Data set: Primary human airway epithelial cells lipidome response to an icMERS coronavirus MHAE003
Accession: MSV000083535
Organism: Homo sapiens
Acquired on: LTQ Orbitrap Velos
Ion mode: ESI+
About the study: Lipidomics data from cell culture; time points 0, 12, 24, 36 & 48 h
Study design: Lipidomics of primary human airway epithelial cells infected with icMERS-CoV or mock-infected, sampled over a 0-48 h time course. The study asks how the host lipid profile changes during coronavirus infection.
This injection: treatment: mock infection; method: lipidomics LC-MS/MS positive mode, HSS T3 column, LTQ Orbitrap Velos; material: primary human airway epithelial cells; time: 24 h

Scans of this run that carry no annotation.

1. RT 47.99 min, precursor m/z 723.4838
106.918: 5%; 124.112: 7%; 133.086: 4%; 146.981: 9%; 184.073: 100%; 185.076: 13%; 333.246: 6%; 540.474: 82%; 543.003: 4%; 664.466: 33%

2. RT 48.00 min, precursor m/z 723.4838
184.069: 12%; 333.408: 5%; 364.395: 7%; 390.417: 22%; 391.389: 9%; 663.769: 8%; 664.662: 100%; 665.686: 6%; 704.817: 16%; 705.745: 26%

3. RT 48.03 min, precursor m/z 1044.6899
540.711: 15%; 556.753: 63%; 557.726: 77%; 558.720: 84%; 719.907: 20%; 720.885: 35%; 881.135: 26%; 881.964: 30%; 882.886: 100%; 1026.946: 24%

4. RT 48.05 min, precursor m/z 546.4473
138.145: 10%; 363.441: 75%; 406.482: 7%; 434.472: 39%; 486.584: 11%; 489.678: 7%; 518.627: 100%; 527.641: 13%; 528.673: 22%; 529.596: 16%

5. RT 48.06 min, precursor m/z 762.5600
184.101: 42%; 185.056: 7%; 475.463: 10%; 476.500: 5%; 575.696: 14%; 576.664: 18%; 577.692: 100%; 621.706: 54%; 675.679: 6%; 744.803: 10%

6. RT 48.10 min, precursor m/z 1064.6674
902.919: 100%; 903.910: 31%

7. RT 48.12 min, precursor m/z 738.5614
184.075: 100%; 475.455: 6%; 476.461: 5%; 597.774: 3%; 665.681: 3%; 679.654: 3%; 720.774: 7%

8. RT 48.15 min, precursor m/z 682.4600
470.525: 7%; 619.757: 7%; 622.952: 7%; 624.771: 9%; 625.700: 7%; 626.584: 8%; 647.803: 7%; 663.914: 8%; 664.737: 36%; 665.710: 100%

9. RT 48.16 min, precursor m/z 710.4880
479.235: 4%; 495.265: 4%; 497.245: 19%; 535.297: 28%; 551.328: 2%; 553.307: 34%; 591.359: 70%; 609.369: 24%; 647.422: 100%; 665.432: 7%

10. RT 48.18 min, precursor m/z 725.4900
364.429: 100%; 365.405: 35%; 583.766: 8%; 584.832: 9%; 664.853: 9%; 665.717: 71%; 666.692: 40%; 667.688: 8%; 706.881: 30%; 707.779: 62%

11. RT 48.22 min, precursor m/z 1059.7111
415.346: 46%; 597.612: 54%; 628.635: 72%; 704.746: 63%; 744.878: 36%; 764.590: 100%; 801.921: 33%; 838.873: 38%; 940.921: 58%; 1015.803: 33%

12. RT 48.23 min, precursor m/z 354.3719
170.110: 4%; 175.170: 100%; 175.847: 8%; 216.265: 3%; 228.125: 5%; 267.154: 6%; 282.328: 2%; 309.365: 2%; 335.308: 5%; 338.298: 3%

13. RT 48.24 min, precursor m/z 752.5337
184.170: 100%; 363.379: 35%; 390.430: 88%; 611.752: 18%; 647.660: 10%; 665.679: 28%; 692.687: 18%; 693.778: 18%; 734.793: 35%; 735.787: 9%

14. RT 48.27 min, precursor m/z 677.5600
184.079: 100%; 565.592: 4%; 621.556: 13%; 659.611: 18%

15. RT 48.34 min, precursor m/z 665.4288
553.471: 3%; 591.541: 11%; 609.497: 37%; 647.605: 100%; 648.420: 5%

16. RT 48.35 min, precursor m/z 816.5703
184.143: 12%; 631.838: 100%; 632.697: 8%; 649.721: 6%; 675.881: 5%; 704.896: 9%; 780.797: 10%; 782.833: 13%; 798.764: 58%; 800.001: 16%

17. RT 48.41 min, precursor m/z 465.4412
123.143: 8%; 155.151: 37%; 237.286: 24%; 391.464: 5%; 409.428: 100%; 420.420: 4%; 434.743: 6%; 437.699: 3%; 446.544: 31%; 448.522: 18%

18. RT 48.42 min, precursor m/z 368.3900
125.111: 31%; 138.181: 29%; 153.182: 22%; 181.225: 22%; 212.258: 28%; 297.334: 27%; 311.329: 100%; 325.363: 67%; 327.302: 50%; 338.705: 23%

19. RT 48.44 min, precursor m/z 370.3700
282.316: 1%; 298.311: 2%; 300.289: 3%; 300.326: 3%; 312.362: 1%; 326.342: 3%; 339.326: 45%; 340.356: 2%; 352.389: 1%; 370.370: 100%

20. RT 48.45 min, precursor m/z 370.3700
195.090: 24%; 227.271: 8%; 282.334: 27%; 295.055: 19%; 301.335: 8%; 311.250: 34%; 314.749: 12%; 327.321: 8%; 329.160: 87%; 353.402: 100%

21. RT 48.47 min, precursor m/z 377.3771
95.086: 53%; 97.101: 50%; 109.101: 84%; 111.117: 39%; 121.101: 43%; 123.117: 100%; 125.096: 45%; 149.132: 42%; 167.143: 53%; 191.179: 37%

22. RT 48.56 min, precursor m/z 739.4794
184.121: 83%; 364.371: 36%; 377.436: 61%; 599.741: 98%; 677.620: 29%; 680.753: 26%; 681.729: 47%; 695.693: 23%; 722.852: 100%; 723.721: 35%

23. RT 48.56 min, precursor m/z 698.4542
184.072: 19%; 311.259: 15%; 311.294: 11%; 337.272: 30%; 362.247: 12%; 384.420: 100%; 385.423: 41%; 514.457: 13%; 515.463: 20%; 639.444: 10%

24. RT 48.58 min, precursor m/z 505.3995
283.019: 33%; 393.405: 61%; 446.956: 27%; 447.752: 67%; 459.523: 77%; 460.656: 29%; 463.676: 40%; 469.653: 100%; 473.676: 64%; 488.558: 41%

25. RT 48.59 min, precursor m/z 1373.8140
482.364: 44%; 673.781: 47%; 700.018: 39%; 781.642: 44%; 1036.859: 41%; 1262.534: 52%; 1327.201: 36%; 1338.184: 100%; 1354.970: 91%; 1365.974: 55%

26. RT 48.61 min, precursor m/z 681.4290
184.073: 21%; 481.213: 11%; 513.239: 100%; 535.296: 22%; 537.275: 29%; 569.302: 80%; 591.359: 25%; 593.338: 17%; 625.364: 21%; 647.421: 16%

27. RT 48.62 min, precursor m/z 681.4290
569.503: 14%; 591.624: 3%; 625.547: 100%; 626.279: 6%; 647.673: 12%

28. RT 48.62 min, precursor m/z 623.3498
399.099: 16%; 455.161: 56%; 511.222: 100%; 567.265: 4%; 567.341: 5%

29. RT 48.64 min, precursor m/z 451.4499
109.139: 72%; 123.134: 80%; 125.106: 61%; 129.126: 64%; 139.097: 36%; 151.159: 100%; 155.159: 29%; 179.218: 42%; 193.240: 76%; 432.853: 72%

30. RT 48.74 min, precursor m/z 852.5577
184.113: 33%; 713.829: 24%; 740.925: 37%; 765.879: 30%; 792.942: 35%; 793.912: 26%; 794.871: 20%; 834.255: 25%; 834.899: 100%; 835.814: 21%
